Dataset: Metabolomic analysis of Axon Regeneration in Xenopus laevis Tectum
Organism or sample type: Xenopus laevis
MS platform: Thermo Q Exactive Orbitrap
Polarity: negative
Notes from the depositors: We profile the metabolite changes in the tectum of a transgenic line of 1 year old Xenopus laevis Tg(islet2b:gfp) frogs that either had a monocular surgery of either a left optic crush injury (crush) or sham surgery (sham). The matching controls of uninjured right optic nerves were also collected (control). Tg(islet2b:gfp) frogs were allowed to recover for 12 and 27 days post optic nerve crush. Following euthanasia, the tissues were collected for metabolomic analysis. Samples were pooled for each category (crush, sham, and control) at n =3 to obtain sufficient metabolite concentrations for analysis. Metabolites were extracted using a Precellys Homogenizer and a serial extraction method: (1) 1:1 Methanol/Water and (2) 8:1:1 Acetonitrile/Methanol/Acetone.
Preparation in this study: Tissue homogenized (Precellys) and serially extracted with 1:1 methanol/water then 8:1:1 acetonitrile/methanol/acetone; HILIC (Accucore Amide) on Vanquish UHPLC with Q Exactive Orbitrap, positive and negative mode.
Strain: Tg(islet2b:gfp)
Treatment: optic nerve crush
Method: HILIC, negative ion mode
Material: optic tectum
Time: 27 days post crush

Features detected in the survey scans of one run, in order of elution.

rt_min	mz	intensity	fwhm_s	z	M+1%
12.87	191.8547	5.3e3	7	-	-
12.87	222.0803	5.3e3	5	-	-
12.87	171.8704	5.2e3	7	-	-
12.87	383.1576	5.1e3	7	-	-
12.87	218.9597	4.9e3	5	-	-
12.87	471.7101	4.9e3	6	-	-
12.87	467.7160	4.9e3	6	-	-
12.87	231.9316	4.9e3	6	-	-
12.87	421.2273	4.8e3	6	-	-
12.87	445.6758	4.8e3	13	-	-
12.87	264.9349	4.7e3	7	-	-
12.87	206.9443	4.4e3	7	-	-
12.87	146.9378	4.4e3	5	-	-
12.87	157.8623	4.3e3	8	-	-
12.87	182.8962	4.2e3	7	-	-
12.87	416.6090	4.2e3	6	-	-
12.87	167.9311	4.2e3	14	-	-
12.87	91.0009	4.1e3	8	-	-
12.87	418.6060	4.1e3	10	-	-
12.87	150.8858	4.0e3	7	-	-
12.87	116.9275	4.0e3	7	-	-
12.87	265.8512	3.9e3	4	-	-
12.87	192.9285	3.9e3	8	-	-
12.87	104.9528	3.8e3	7	-	-
12.87	298.0968	3.7e3	8	-	-
12.87	238.9317	3.7e3	9	-	-
12.87	125.8993	3.5e3	7	-	-
12.87	125.8982	3.3e3	8	-	-
12.87	284.0812	3.3e3	5	-	-
12.87	150.9408	3.3e3	7	-	-
12.87	411.6535	3.2e3	7	-	-
12.87	156.0559	3.2e3	8	-	-
12.87	261.8136	3.2e3	9	-	-
12.87	203.8441	3.1e3	7	-	-
12.87	420.6030	3.1e3	6	-	-
12.87	413.6505	3.1e3	6	-	-
12.87	182.9881	3.0e3	17	-	-
12.87	185.8652	3.0e3	9	-	-
12.87	146.9651	3.0e3	7	-	-
12.87	152.8829	2.8e3	10	-	-
12.87	305.9636	2.8e3	7	-	-
12.87	172.9407	2.7e3	7	-	-
12.87	116.9715	2.7e3	7	-	-
12.87	121.9430	2.6e3	12	-	-
12.87	258.9162	2.6e3	4	-	-
12.87	384.9360	2.5e3	9	-	-
12.87	174.8643	2.5e3	9	-	-
12.87	398.9515	2.5e3	12	-	-
12.87	182.8996	2.5e3	5	-	-
12.87	232.1092	2.5e3	16	-	-
12.87	415.6476	2.4e3	6	-	-
12.87	185.8862	2.4e3	9	-	-
12.87	125.8720	2.3e3	8	-	-
12.87	279.8669	2.3e3	5	-	-
12.87	344.9796	2.3e3	10	-	-
12.87	181.8993	2.2e3	12	-	-
12.87	142.9744	2.0e3	6	-	-
12.87	209.0614	2.0e3	7	-	-
12.87	307.9613	2.0e3	7	-	-
12.87	276.9921	2.0e3	8	-	-
12.87	280.0705	1.9e3	8	-	-
12.87	325.1847	1.8e3	10	-	-
12.87	239.7605	1.8e3	10	-	-
12.89	129.9748	6.8e3	8	-	-
12.89	332.9224	2.8e3	6	-	-
12.89	789.4524	2.5e3	6	-	-
12.89	118.9297	2.5e3	12	-	-
12.89	87.7158	2.4e3	22	-	-
12.89	87.7167	2.3e3	4	-	-
12.89	306.9196	1.8e3	5	-	-
12.91	789.4339	1.8e3	6	-	-
13.03	84.9500	3.8e4	4	-	-
13.03	82.9707	3.0e4	3	-	-
13.03	92.9268	1.3e4	5	-	-
13.03	102.9557	1.2e4	5	-	-
13.03	119.0339	7.8e3	4	-	-
13.03	94.9239	7.8e3	5	-	-
13.03	94.9894	4.7e3	6	-	-
13.10	188.8970	5.9e3	7	-	-
13.10	166.9149	3.4e3	8	-	-
13.10	134.8937	3.2e3	5	-	-
13.12	789.4205	2.1e3	15	-	-
13.13	80.9736	1.1e4	5	-	-
13.22	207.8364	2.7e4	3	-	-
13.22	205.8393	2.4e4	3	-	-
13.22	221.8523	2.3e4	3	-	-
13.22	219.8552	2.1e4	3	-	-
13.22	134.8651	2.0e4	4	-	-
13.22	180.9725	1.9e4	4	-	-
13.22	128.9586	1.4e4	4	-	-
13.22	102.9557	1.4e4	5	-	-
13.22	258.0468	1.3e4	7	-	-
13.22	248.9607	1.0e4	4	-	-
13.22	196.8109	9.0e3	8	-	-
13.22	127.0003	8.6e3	4	-	-
13.22	170.8702	7.4e3	8	-	-
13.22	107.9927	4.9e3	8	-	-
13.22	420.6029	2.5e3	13	-	-
13.22	87.7156	1.9e3	14	-	-
13.22	179.8406	1.9e3	10	-	-
13.29	82.9707	3.9e4	7	-	-
13.29	219.8551	2.8e4	5	-	-
13.29	94.9239	1.2e4	13	-	-
13.29	93.0067	8.6e3	5	-	-
13.29	116.0028	4.1e3	12	-	-
13.29	90.9997	1.8e3	10	-	-
13.29	87.7154	1.8e3	29	-	-
13.31	207.8364	2.8e4	5	-	-
13.31	221.8522	2.6e4	5	-	-
13.32	134.8640	4.2e4	3	-	-
13.32	193.8152	3.2e4	5	-	-
13.32	259.8166	2.5e4	5	-	-
13.32	134.8651	2.4e4	4	-	-
13.32	180.9725	2.1e4	4	-	-
13.32	439.6848	2.1e4	4	-	-
13.32	441.6818	1.9e4	6	-	-
13.32	161.8416	1.8e4	4	-	-
13.32	158.8460	1.8e4	4	-	-
13.32	136.8622	1.8e4	5	-	-
13.32	258.0468	1.4e4	6	-	-
13.32	248.9607	1.2e4	5	-	-
13.32	127.0003	1.2e4	4	-	-
13.32	187.8606	1.1e4	4	-	-
13.32	163.8387	1.0e4	5	-	-
13.32	166.8325	8.6e3	4	-	-
13.32	136.8610	6.5e3	5	-	-
13.32	129.9748	6.2e3	4	-	-
13.32	189.8576	6.0e3	4	-	-
13.32	262.9764	5.5e3	4	-	-
13.32	194.9883	5.4e3	5	-	-
13.32	190.9280	5.0e3	10	-	-
13.32	196.9466	4.6e3	8	-	-
13.32	180.8991	4.5e3	6	-	-
13.32	119.9460	4.4e3	6	-	-
13.32	172.8673	4.0e3	7	-	-
13.32	418.6058	3.9e3	12	-	-
13.32	113.9879	3.9e3	5	-	-
13.32	330.9640	3.7e3	4	-	-
13.32	155.8734	3.5e3	6	-	-
13.32	415.6474	3.4e3	14	-	-
13.32	264.9348	3.3e3	5	-	-
13.32	166.8343	3.2e3	4	-	-
13.32	184.8860	3.0e3	10	-	-
13.32	150.9408	2.6e3	8	-	-
13.32	416.6088	2.6e3	13	-	-
13.32	789.4448	2.5e3	8	-	-
13.32	96.9589	2.5e3	6	-	-
13.32	171.8704	2.4e3	5	-	-
13.32	188.9713	2.3e3	4	-	-
13.32	194.9149	1.8e3	10	-	-
13.34	205.8394	3.6e4	5	-	-
13.34	218.0933	3.2e4	7	-	-
13.34	92.0059	2.3e4	6	-	-
13.34	235.0837	2.2e4	7	-	-
13.34	92.9268	1.9e4	13	-	-
13.34	128.9586	1.7e4	5	-	-
13.34	119.0340	1.5e4	10	-	-
13.34	159.8444	1.5e4	6	-	-
13.34	223.8493	1.4e4	6	-	-
13.34	209.8335	1.2e4	5	-	-
13.34	123.9011	7.1e3	4	-	-
13.34	140.9119	6.1e3	6	-	-
13.34	104.9527	5.7e3	9	-	-
13.34	170.9436	5.2e3	5	-	-
13.34	200.1190	4.3e3	7	-	-
13.34	125.8993	3.3e3	5	-	-
13.34	344.9795	1.9e3	14	-	-
13.38	136.8907	2.8e3	14	-	-
13.38	169.8330	1.8e3	10	-	-
13.43	164.8357	4.3e4	4	-	-
13.43	236.0960	3.1e3	20	-	-
13.46	221.8523	4.5e4	4	-	-
13.46	219.8552	4.1e4	4	-	-
13.46	92.0058	4.1e4	4	-	-
13.46	92.9268	3.4e4	4	-	-
13.46	441.6818	3.0e4	13	-	-
13.46	128.9586	2.4e4	7	-	-
13.46	180.9725	2.2e4	4	-	-
13.46	158.8460	2.2e4	5	-	-
13.46	443.6788	1.9e4	16	-	-
13.46	94.9239	1.8e4	6	-	-
13.46	119.0340	1.5e4	6	-	-
13.46	223.8494	1.4e4	6	-	-
13.46	94.9894	1.3e4	10	-	-
13.46	123.9011	1.1e4	14	-	-
13.46	437.6878	1.1e4	8	-	-
13.46	162.8414	1.1e4	4	-	-
13.46	136.8610	9.8e3	13	-	-
13.46	467.7159	8.2e3	6	-	-
13.46	116.0029	7.8e3	14	-	-
13.46	469.7132	7.5e3	6	-	-
13.46	104.9528	7.4e3	4	-	-
13.46	135.9701	7.3e3	14	-	-
13.46	253.8270	7.3e3	5	-	-
13.46	137.0083	7.2e3	7	-	-
13.46	445.6759	7.1e3	12	-	-
13.46	258.8193	7.0e3	6	-	-
13.46	256.8222	6.8e3	5	-	-
13.46	170.8702	6.3e3	5	-	-
13.46	189.8576	5.9e3	7	-	-
